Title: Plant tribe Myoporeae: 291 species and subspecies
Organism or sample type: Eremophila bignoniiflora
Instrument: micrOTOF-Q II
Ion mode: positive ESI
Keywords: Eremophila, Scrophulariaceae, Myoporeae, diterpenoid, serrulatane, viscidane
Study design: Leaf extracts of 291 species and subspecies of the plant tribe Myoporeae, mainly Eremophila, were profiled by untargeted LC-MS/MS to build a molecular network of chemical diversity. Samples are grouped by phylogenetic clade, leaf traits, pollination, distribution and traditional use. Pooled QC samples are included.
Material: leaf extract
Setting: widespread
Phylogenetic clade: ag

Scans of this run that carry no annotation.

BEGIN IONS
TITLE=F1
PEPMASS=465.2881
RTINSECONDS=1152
95.087 51
105.070 41
107.085 54
119.087 74
133.101 87
145.101 37
147.118 40
233.152 89
273.187 100
299.199 61
END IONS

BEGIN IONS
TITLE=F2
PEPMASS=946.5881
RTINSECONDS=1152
233.154 17
234.148 5
273.182 5
465.297 100
466.321 33
467.299 13
482.326 39
482.502 6
483.376 5
644.810 5
END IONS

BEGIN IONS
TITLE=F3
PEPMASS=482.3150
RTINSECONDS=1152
95.089 31
107.084 34
133.098 29
193.121 40
219.138 44
233.152 61
245.153 32
273.188 100
299.197 67
465.304 54
END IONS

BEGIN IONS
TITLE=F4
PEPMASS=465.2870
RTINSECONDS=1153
95.085 49
107.087 40
119.087 50
133.101 56
147.117 44
173.132 42
193.123 40
233.153 39
273.182 100
299.204 51
END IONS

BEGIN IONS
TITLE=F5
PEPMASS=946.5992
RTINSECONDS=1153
233.160 14
465.300 100
466.297 33
467.313 9
482.320 29
483.336 6
484.316 5
605.419 3
END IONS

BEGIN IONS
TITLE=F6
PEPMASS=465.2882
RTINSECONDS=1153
81.069 39
95.085 63
107.087 48
119.085 63
121.102 38
133.102 66
193.121 37
233.152 55
273.184 100
299.198 57
END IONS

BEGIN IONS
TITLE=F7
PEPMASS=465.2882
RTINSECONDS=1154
81.069 41
95.086 58
107.086 58
119.087 51
133.102 73
147.117 44
159.117 46
193.121 50
273.185 100
299.200 72
END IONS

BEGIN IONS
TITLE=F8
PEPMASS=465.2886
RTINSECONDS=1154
95.085 60
107.085 47
119.084 41
133.102 52
147.119 46
193.126 35
233.158 38
245.152 32
273.183 100
299.199 46
END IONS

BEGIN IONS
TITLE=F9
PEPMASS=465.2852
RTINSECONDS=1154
95.084 49
107.087 44
119.087 44
133.101 70
145.102 45
147.116 51
193.122 47
245.155 43
273.185 100
299.201 57
END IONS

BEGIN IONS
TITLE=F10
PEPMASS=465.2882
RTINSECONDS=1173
95.087 36
105.068 34
109.100 33
119.085 43
133.100 53
145.099 39
147.116 35
273.185 100
274.187 30
299.200 40
END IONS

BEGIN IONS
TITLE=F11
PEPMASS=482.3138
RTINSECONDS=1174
81.069 25
95.086 26
119.084 28
121.101 26
273.185 100
274.186 26
299.203 45
300.205 22
419.295 25
465.297 42
END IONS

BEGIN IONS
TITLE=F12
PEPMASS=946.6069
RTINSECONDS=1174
385.186 3
465.301 100
466.310 30
467.314 7
482.333 20
483.327 8
483.398 3
END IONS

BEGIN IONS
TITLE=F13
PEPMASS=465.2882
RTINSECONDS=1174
81.070 30
95.085 39
107.086 39
119.087 43
133.101 62
145.101 29
147.116 30
151.077 29
273.184 100
299.198 56
END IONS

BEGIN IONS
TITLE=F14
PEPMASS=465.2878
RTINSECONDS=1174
95.084 40
107.086 43
119.085 58
121.102 27
133.102 45
145.099 28
147.118 33
159.120 35
273.185 100
299.200 51
END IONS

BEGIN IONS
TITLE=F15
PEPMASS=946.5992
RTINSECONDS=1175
465.298 100
466.305 24
466.429 4
467.302 6
482.326 22
483.317 6
483.360 3
END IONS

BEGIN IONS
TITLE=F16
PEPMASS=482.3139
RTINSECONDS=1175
105.070 27
107.084 26
119.083 41
121.101 25
133.105 35
159.118 25
173.131 25
273.185 100
299.200 77
465.301 68
END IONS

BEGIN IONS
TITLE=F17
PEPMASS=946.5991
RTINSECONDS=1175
465.297 100
466.302 25
467.306 6
482.326 25
483.322 7
END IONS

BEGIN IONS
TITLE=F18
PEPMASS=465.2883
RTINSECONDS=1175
81.070 33
95.085 49
107.086 46
119.085 45
121.102 30
133.100 53
147.119 33
151.074 31
273.184 100
299.200 59
END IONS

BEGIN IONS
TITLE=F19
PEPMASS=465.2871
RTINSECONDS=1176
95.085 32
105.070 27
107.086 42
119.085 45
121.103 23
133.101 42
147.117 23
151.077 22
273.184 100
299.201 41
END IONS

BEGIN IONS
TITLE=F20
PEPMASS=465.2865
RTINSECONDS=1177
93.070 34
95.086 50
107.087 56
119.085 62
121.101 33
133.100 56
147.118 38
151.075 34
273.186 100
299.202 58
END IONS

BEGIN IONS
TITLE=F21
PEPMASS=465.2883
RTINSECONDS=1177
95.086 57
105.069 32
107.085 41
109.100 30
119.085 62
133.101 44
145.102 28
147.118 30
273.185 100
299.199 60
END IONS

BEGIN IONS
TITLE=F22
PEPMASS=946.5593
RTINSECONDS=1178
273.177 3
356.209 2
465.302 100
466.300 35
467.294 3
468.294 2
482.322 16
483.331 5
END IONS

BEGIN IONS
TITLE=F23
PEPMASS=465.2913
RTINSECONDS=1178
95.086 47
107.086 65
119.086 54
121.103 30
133.102 63
173.131 31
193.122 31
273.185 100
299.198 49
465.296 29
END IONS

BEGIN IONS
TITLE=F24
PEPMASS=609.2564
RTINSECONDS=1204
367.803 30
591.244 100
607.245 37
END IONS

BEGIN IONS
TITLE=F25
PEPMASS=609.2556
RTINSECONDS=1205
559.213 28
591.268 100
607.230 25
END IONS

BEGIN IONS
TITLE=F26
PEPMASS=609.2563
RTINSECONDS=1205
476.226 34
591.256 100
591.334 54
592.247 36
END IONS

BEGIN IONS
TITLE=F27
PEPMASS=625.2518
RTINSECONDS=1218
521.262 64
521.332 36
538.258 72
539.259 35
565.245 100
566.243 46
581.308 49
582.270 35
607.248 75
608.267 49
END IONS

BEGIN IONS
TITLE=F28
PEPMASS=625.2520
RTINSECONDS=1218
521.236 28
538.255 100
539.264 51
565.255 88
565.326 37
566.246 55
566.410 23
581.292 41
607.247 32
608.254 27
END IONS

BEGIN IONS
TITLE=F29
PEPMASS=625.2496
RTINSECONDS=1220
503.254 42
521.250 31
538.250 72
539.262 64
565.243 100
566.247 55
581.298 71
582.314 40
607.245 92
608.264 42
END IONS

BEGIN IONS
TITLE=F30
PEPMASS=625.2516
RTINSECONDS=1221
521.260 51
538.260 100
539.259 70
565.235 95
566.269 59
567.256 42
581.267 49
582.262 41
607.231 56
607.284 62
END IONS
